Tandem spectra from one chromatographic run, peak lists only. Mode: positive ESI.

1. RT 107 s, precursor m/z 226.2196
> 60 %: 209.1352, 167.1974, 150.1757. 25–60 %: 193.2301, 180.1851, 155.1215, 139.9648. 5–25 %: 181.1662, 88.0857. ≤ 5 %: 117.0642.

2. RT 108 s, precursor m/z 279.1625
> 60 %: 205.0076. 25–60 %: 221.0703, 149.0460. 5–25 %: 261.2466, 243.2082, 237.1787, 233.1326, 219.0057, 208.1048, 128.8775, 120.9878, 99.0324, 79.0016. ≤ 5 %: 209.2257, 196.8561, 161.1033, 139.0587.

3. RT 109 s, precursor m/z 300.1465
> 60 %: 282.2752. 25–60 %: 283.2834. 5–25 %: 269.3186, 264.2365, 240.9437. ≤ 5 %: 281.1512, 236.9741, 179.1021, 123.0913, 100.0820.

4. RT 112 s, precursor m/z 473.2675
> 60 %: 391.0520. 25–60 %: 455.3168, 425.2154, 378.0226. 5–25 %: 437.3087, 428.8800, 415.0865, 413.1283, 411.0213, 404.8676, 388.0201, 387.3561, 385.9334, 376.1358, 371.1997, 357.1470, 353.1862, 345.0681, 325.3233, 266.9867, 237.0111, 211.0648.

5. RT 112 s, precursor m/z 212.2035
> 60 %: 179.1852, 152.1747. 25–60 %: 123.1190. 5–25 %: 178.2303, 170.1688, 137.1372, 57.9256. ≤ 5 %: 155.1875.

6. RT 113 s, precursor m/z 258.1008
> 60 %: 258.0977. ≤ 5 %: 221.1360.

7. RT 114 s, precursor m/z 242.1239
> 60 %: 225.1572, 224.2407, 207.2552. 25–60 %: 196.1075, 184.1990, 182.1995. 5–25 %: 134.9210.

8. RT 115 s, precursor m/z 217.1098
> 60 %: 173.1544, 155.1663. 25–60 %: 199.2469. 5–25 %: 161.1312, 158.1227, 129.9279, 129.0041, 77.0855.

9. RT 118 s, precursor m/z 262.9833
> 60 %: 245.1996, 105.0507. 25–60 %: 192.1880. 5–25 %: 246.2151, 227.1599, 222.1225, 181.2122, 165.1983, 161.1357, 134.8404, 119.1432, 118.0342. ≤ 5 %: 221.0173, 220.2092.

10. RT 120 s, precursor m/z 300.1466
> 60 %: 283.3520. 25–60 %: 282.1900. 5–25 %: 284.2907, 254.3000, 95.1039. ≤ 5 %: 241.0917, 212.2379, 168.1639, 123.0894.

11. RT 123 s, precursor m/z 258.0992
> 60 %: 258.0975. ≤ 5 %: 238.1629, 156.9474, 100.0139, 90.9611.

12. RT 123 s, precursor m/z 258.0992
> 60 %: 241.1321, 240.3421. 5–25 %: 214.3683, 186.1226, 88.4078. ≤ 5 %: 142.0756.

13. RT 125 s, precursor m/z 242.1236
> 60 %: 225.2628. 25–60 %: 207.2580. 5–25 %: 189.1171, 182.0881, 181.0680, 80.9295. ≤ 5 %: 227.1324, 201.0531, 140.1703.

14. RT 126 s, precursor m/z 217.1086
> 60 %: 217.1079. 25–60 %: 155.0714. 5–25 %: 173.0819, 111.0444. ≤ 5 %: 199.0968.

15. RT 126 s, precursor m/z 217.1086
> 60 %: 199.1453, 173.1364, 155.1029. 5–25 %: 158.1684. ≤ 5 %: 156.9140, 111.1418.

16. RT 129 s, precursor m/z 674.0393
> 60 %: 656.6083, 562.0802. 25–60 %: 655.9469, 470.9339. 5–25 %: 664.7213, 662.0357, 661.3942, 655.2106, 647.5201, 639.6708, 630.2550, 615.5551, 592.1443, 583.8791, 579.3184, 560.1062, 545.3906, 447.9977, 397.3061, 383.3554, 353.1464, 284.3250.

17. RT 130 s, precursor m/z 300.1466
> 60 %: 282.7594. 5–25 %: 271.2755, 244.2867, 242.1972, 212.1330. ≤ 5 %: 269.2925, 243.0558, 207.1353, 123.0383, 75.0340.

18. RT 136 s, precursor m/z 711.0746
> 60 %: 693.3396. 25–60 %: 694.5221. 5–25 %: 667.4129, 621.4771, 594.4130, 508.4002, 494.0410, 473.1929, 439.3231, 348.3895. ≤ 5 %: 684.6348, 680.2890, 669.0490, 613.6049, 588.2742, 570.8579, 451.1788, 440.8863, 381.2727, 371.3586.

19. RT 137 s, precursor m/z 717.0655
> 60 %: 699.8003. 25–60 %: 700.5555. 5–25 %: 701.1714, 682.3463, 681.3118, 677.5112, 676.5484, 673.2658, 658.8672, 656.0026, 655.2520, 647.7570, 646.9594, 630.6458, 522.8925, 465.3868, 455.8583, 444.2888, 435.3086, 347.1714, 316.2170, 184.1049.

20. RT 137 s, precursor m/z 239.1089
> 60 %: 133.0370. 25–60 %: 89.1024. 5–25 %: 221.2137, 195.1849, 177.0746, 151.0918. ≤ 5 %: 131.0154.

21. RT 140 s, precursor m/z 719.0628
> 60 %: 183.9930. 25–60 %: 701.4262. 5–25 %: 708.2386, 655.9038, 620.3438, 578.5388, 577.5118, 569.4323, 538.2637, 525.2816, 515.4759, 479.2901, 464.2952, 419.3040, 348.3005, 215.1173. ≤ 5 %: 683.2028, 675.2134, 626.4117, 615.3876, 603.4183, 295.0118.

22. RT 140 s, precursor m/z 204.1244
> 60 %: 145.0276. 25–60 %: 186.1668. 5–25 %: 144.0570, 85.0254. ≤ 5 %: 172.1016, 168.1268, 126.1495, 108.0905.

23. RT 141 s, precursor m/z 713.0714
> 60 %: 695.5002. 25–60 %: 540.3383. 5–25 %: 696.3292, 677.3164, 673.8120, 660.7715, 653.6464, 651.6077, 625.9254, 596.9186, 594.1788, 530.9116, 527.4557, 510.2401, 415.3365, 173.1375, 154.9980. ≤ 5 %: 616.9953, 533.2677, 510.8684.

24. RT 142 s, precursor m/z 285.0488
> 60 %: 267.2928, 266.2762. 25–60 %: 268.1365, 248.9468. 5–25 %: 257.0323, 250.1511, 243.1563, 239.2588, 226.1310, 225.1765, 211.2171, 189.1186, 177.2188, 156.0431, 154.0966, 135.1774, 134.1408, 133.1346, 111.1403, 73.9711. ≤ 5 %: 209.1663, 179.0695.

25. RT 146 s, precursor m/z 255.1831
> 60 %: 186.9692. 25–60 %: 172.9564. 5–25 %: 237.0856, 196.8495, 195.2278, 155.1043. ≤ 5 %: 223.1814, 199.0608, 125.0181, 113.0044, 91.0547.

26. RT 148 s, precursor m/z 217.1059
> 60 %: 199.1418, 173.1359, 155.1599. 25–60 %: 134.9815. 5–25 %: 189.2360, 129.1358, 110.9607. ≤ 5 %: 186.1944, 148.9254, 147.0895.

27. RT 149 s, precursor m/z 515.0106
> 60 %: 186.9965. 25–60 %: 269.0001, 104.9929.

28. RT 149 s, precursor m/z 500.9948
> 60 %: 186.9965. 25–60 %: 269.0001, 104.9929. 5–25 %: 254.9844, 172.9807. ≤ 5 %: 187.0212, 90.9772.

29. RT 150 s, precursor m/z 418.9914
> 60 %: 186.9966, 104.9929. 5–25 %: 269.0002, 254.9845, 172.9809, 90.9772.

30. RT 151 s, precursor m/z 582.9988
> 60 %: 269.0002, 186.9966. 25–60 %: 254.9844, 104.9929. 5–25 %: 172.9808.

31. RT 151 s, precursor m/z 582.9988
> 60 %: 501.0115. 25–60 %: 514.9485, 433.0233, 418.9649. ≤ 5 %: 499.8306, 431.8386, 269.0798.

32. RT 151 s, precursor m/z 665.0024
> 60 %: 269.0001. 25–60 %: 254.9844, 186.9965. 5–25 %: 104.9927. ≤ 5 %: 172.9808.

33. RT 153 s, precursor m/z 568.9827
> 60 %: 500.9852, 486.9421, 419.0019. 5–25 %: 499.7119, 485.7266, 433.0131, 404.9427. ≤ 5 %: 487.7948, 417.9011, 416.8648, 269.0447, 255.0787.

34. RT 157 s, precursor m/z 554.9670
> 60 %: 254.9843, 186.9964. 25–60 %: 268.9995, 240.9685, 172.9807, 104.9928. 5–25 %: 90.9769. ≤ 5 %: 468.5563, 353.7780, 324.0379, 298.1041, 184.8782, 158.9660, 128.9542.

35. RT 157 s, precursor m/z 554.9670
> 60 %: 486.9512, 404.9777. 25–60 %: 473.0004, 419.0245. 5–25 %: 537.7200, 485.7394, 471.8824, 390.9826. ≤ 5 %: 418.1307, 403.2879, 269.0086, 255.0811, 241.0384.

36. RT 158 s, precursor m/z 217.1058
> 60 %: 199.1829, 173.1525. 5–25 %: 185.1434, 155.1378. ≤ 5 %: 128.9958, 80.9803.

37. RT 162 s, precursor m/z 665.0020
> 60 %: 269.0001. 25–60 %: 254.9844, 186.9965. 5–25 %: 104.9927. ≤ 5 %: 172.9809.

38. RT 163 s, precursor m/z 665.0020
> 60 %: 514.9072, 501.0157. 5–25 %: 596.9463, 582.9818, 500.3786. ≤ 5 %: 582.3312, 515.5299, 513.2421, 499.0668, 432.9448, 418.9452.

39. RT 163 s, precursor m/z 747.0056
> 60 %: 268.9999. 25–60 %: 186.9963. 5–25 %: 254.9842, 104.9927. ≤ 5 %: 351.0031, 172.9807.

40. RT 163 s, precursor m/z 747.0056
> 60 %: 664.9164, 596.9082, 582.9239. 25–60 %: 514.9230. 5–25 %: 678.9585, 663.5533, 595.5981, 581.7242, 500.9623, 432.8431, 419.0258. ≤ 5 %: 677.9694, 580.7151, 500.0667.

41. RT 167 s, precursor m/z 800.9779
> 60 %: 269.0001, 254.9844. 25–60 %: 186.9965. 5–25 %: 240.9684, 172.9805, 104.9928. ≤ 5 %: 418.9897, 351.0050, 336.9900, 268.9790.

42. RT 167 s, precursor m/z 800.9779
> 60 %: 650.8968. 25–60 %: 732.8967, 718.8584, 664.8838, 636.8328, 500.8763. 5–25 %: 731.6692, 649.7955, 582.8588, 568.8570, 514.8102, 486.9303. ≤ 5 %: 717.3353, 663.5646, 648.9845, 635.2768, 472.8887, 419.0013.

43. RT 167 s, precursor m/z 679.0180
> 60 %: 269.0000. 25–60 %: 186.9964. 5–25 %: 104.9928.

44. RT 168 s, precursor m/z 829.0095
> 60 %: 269.0001. 25–60 %: 186.9965. 5–25 %: 254.9844, 104.9928. ≤ 5 %: 351.0027, 172.9803.

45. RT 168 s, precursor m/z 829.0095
> 60 %: 664.8896. 25–60 %: 746.9832, 679.0197, 515.0309, 501.0068. 5–25 %: 760.9132, 745.8467, 597.0154, 583.1227. ≤ 5 %: 759.5944, 677.7448, 663.3303, 595.6063, 513.9597, 433.1547.

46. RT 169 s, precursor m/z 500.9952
> 60 %: 186.9964. 25–60 %: 268.9999, 104.9928. 5–25 %: 254.9842, 172.9806.

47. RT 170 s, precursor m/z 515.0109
> 60 %: 186.9965. 25–60 %: 269.0001, 104.9929.

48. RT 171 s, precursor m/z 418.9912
> 60 %: 186.9963, 104.9928. 5–25 %: 268.9994, 254.9846, 172.9806, 90.9772. ≤ 5 %: 128.9541.

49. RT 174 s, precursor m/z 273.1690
> 60 %: 185.1327. 5–25 %: 255.1805, 241.1967, 215.0508, 209.1570, 160.0508, 128.0002. ≤ 5 %: 237.1682, 229.2143, 206.2263, 157.0103.

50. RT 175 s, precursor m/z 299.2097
> 60 %: 281.2645. 25–60 %: 267.2729, 256.3075, 249.1456, 229.1019, 228.2043, 225.1252, 212.2045, 184.1315, 155.1882. 5–25 %: 283.1351, 274.9388, 271.7348, 238.2988, 226.0816, 213.0099, 211.1382, 182.1922, 169.2171, 143.1856, 133.0680. ≤ 5 %: 216.9975.

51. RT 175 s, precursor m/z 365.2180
> 60 %: 347.3795. 25–60 %: 348.1353, 320.2527, 308.2606, 305.2783, 304.1893, 186.1982. 5–25 %: 333.3071, 307.0687, 291.2627, 290.3345, 289.0603, 287.0607, 273.2088, 254.2841, 249.1581, 218.1179, 215.0966, 207.0927, 155.1371, 149.0060, 85.0855.

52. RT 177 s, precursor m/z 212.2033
> 60 %: 195.2068, 153.1339, 136.1567. 25–60 %: 96.9586. 5–25 %: 167.1103, 166.1731, 141.0456. ≤ 5 %: 132.0332.

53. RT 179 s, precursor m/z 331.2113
> 60 %: 331.2108. ≤ 5 %: 306.3665, 251.1673, 241.2875, 185.1291, 139.1069, 132.9934, 111.9825, 104.9934, 101.1102, 98.9850.

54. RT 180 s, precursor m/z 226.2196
> 60 %: 196.2364, 192.1981, 184.2145. 25–60 %: 167.2016, 55.0440. 5–25 %: 168.1819, 154.9443, 141.1081, 63.0243.

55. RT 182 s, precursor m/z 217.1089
> 60 %: 155.0586. 25–60 %: 199.0883, 173.1131, 129.1298. 5–25 %: 190.1751, 182.1664, 175.0186, 141.0924. ≤ 5 %: 129.9500.

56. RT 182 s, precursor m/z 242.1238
> 60 %: 242.1219. 5–25 %: 224.2024. ≤ 5 %: 207.1403, 186.9140, 106.0661, 95.0854.

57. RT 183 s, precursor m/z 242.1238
> 60 %: 224.1865. 5–25 %: 225.2357, 200.1720, 182.0783, 150.1076. ≤ 5 %: 201.1836, 167.1712, 155.1366, 154.2018, 142.1756.

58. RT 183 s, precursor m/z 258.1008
> 60 %: 258.0980. ≤ 5 %: 196.0631, 148.9232, 101.8746, 100.0019.

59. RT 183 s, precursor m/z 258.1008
> 60 %: 240.2736. 25–60 %: 231.1569, 226.2880, 215.2269. 5–25 %: 230.1837, 144.1653. ≤ 5 %: 225.1647, 223.1587.

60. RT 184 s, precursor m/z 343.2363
> 60 %: 282.2445. 25–60 %: 201.1609. 5–25 %: 343.2377, 199.1447, 116.0711. ≤ 5 %: 197.1312.

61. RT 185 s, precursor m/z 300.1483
> 60 %: 283.3073. 5–25 %: 282.2548, 268.3197, 243.9433, 225.2842, 213.2394, 210.1962, 199.2451, 174.1977, 161.1991, 146.0338. ≤ 5 %: 285.8566, 255.2744, 250.2079, 239.9227, 226.1978, 212.2041, 126.1197, 95.0947, 88.0996.

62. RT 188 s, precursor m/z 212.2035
> 60 %: 195.2093, 193.9324, 136.1311. 25–60 %: 179.2212, 152.1968. 5–25 %: 153.1997, 140.0607, 108.0740. ≤ 5 %: 138.0918.

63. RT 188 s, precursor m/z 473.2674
> 60 %: 456.3632, 455.2398. 5–25 %: 443.9785, 438.1365, 427.3544, 415.1010, 405.0468, 397.3112, 393.2796, 390.8754, 385.1078, 357.1075, 311.1844, 281.0879, 236.1183, 231.2041, 212.0703, 209.0938, 177.0464. ≤ 5 %: 380.2325, 215.0346, 185.1843.

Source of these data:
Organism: Homo sapiens
Mass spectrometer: LTQ Orbitrap Velos
Sample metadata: strain: HEK293T; treatment: viral protein orf7b plasmid; material: cells; time: 48 h
Data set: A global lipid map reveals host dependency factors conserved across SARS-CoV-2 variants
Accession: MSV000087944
